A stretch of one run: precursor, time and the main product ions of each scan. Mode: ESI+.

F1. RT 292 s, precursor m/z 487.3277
429.3206:2
487.3293:100

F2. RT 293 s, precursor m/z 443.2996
385.2925:1
443.2997:100

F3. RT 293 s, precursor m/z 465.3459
85.0950:33
89.0542:80
99.1106:17
103.0337:66
103.0703:17
113.1282:19
127.1433:11
133.0822:100
147.0614:13
147.0981:23
169.1919:9
177.1095:49
213.2200:11
221.1368:12
235.1157:9
251.1472:13
257.2466:20
271.2651:10
283.1742:69
297.1522:20
301.2715:10
315.2903:11

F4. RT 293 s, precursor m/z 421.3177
85.0949:30
89.0540:76
99.1111:16
103.0340:91
103.0700:58
113.1283:22
121.0804:23
127.1441:12
131.0668:16
133.0819:100
147.0610:17
147.0984:19
151.0934:13
169.1924:18
177.1100:29
191.1250:16
207.1193:43
235.1148:19
239.1468:95
253.1270:36
257.2472:16
301.2726:13

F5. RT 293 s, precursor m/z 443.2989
385.2922:1
443.2994:100

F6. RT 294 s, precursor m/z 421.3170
85.0955:29
89.0538:63
99.1120:19
103.0340:67
103.0703:36
113.1275:22
121.0813:13
127.1435:9
131.0664:12
133.0819:80
147.0621:10
147.0988:12
151.0935:9
169.1918:13
177.1094:32
191.1257:10
207.1199:26
235.1132:14
239.1478:100
240.1503:9
253.1259:24
257.2466:14

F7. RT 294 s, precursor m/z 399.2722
341.2646:1
399.2729:100

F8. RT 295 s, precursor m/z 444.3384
179.0654:2
259.0323:3
315.0953:6
333.1074:3
371.1593:2
389.1686:12
390.1721:2
444.3382:100

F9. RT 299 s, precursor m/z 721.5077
177.1054:1
355.2536:1
423.2523:1
717.5557:1
718.5471:1
719.4192:1
719.4864:1
721.5069:100

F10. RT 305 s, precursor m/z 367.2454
365.1360:100
367.2471:74

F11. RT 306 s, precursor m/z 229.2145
83.0759:8
85.0843:8
85.0977:14
86.0982:6
89.0503:19
95.0789:7
95.1035:6
97.0606:15
101.0571:12
103.0735:22
109.1008:11
117.0873:18
122.0975:6
151.1109:13
167.1260:6
168.1442:6
178.9970:5
185.1340:7
191.1834:14
229.2140:100

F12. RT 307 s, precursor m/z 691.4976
133.0799:2
153.0823:1
166.0825:2
206.0923:1
230.1342:2
261.1067:1
266.1645:1
337.0972:1
365.1378:1
392.2156:1
395.3719:2
415.2369:1
451.2616:21
452.2733:7
687.9489:1
688.4568:6
688.9648:1
689.3704:2
689.4457:6
689.4747:5
689.9296:3
691.4919:100

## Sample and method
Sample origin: Homo sapiens
Mass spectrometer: maXis
This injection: material: skin; clinical group: healthy
Title: DrugMetabolism
Repository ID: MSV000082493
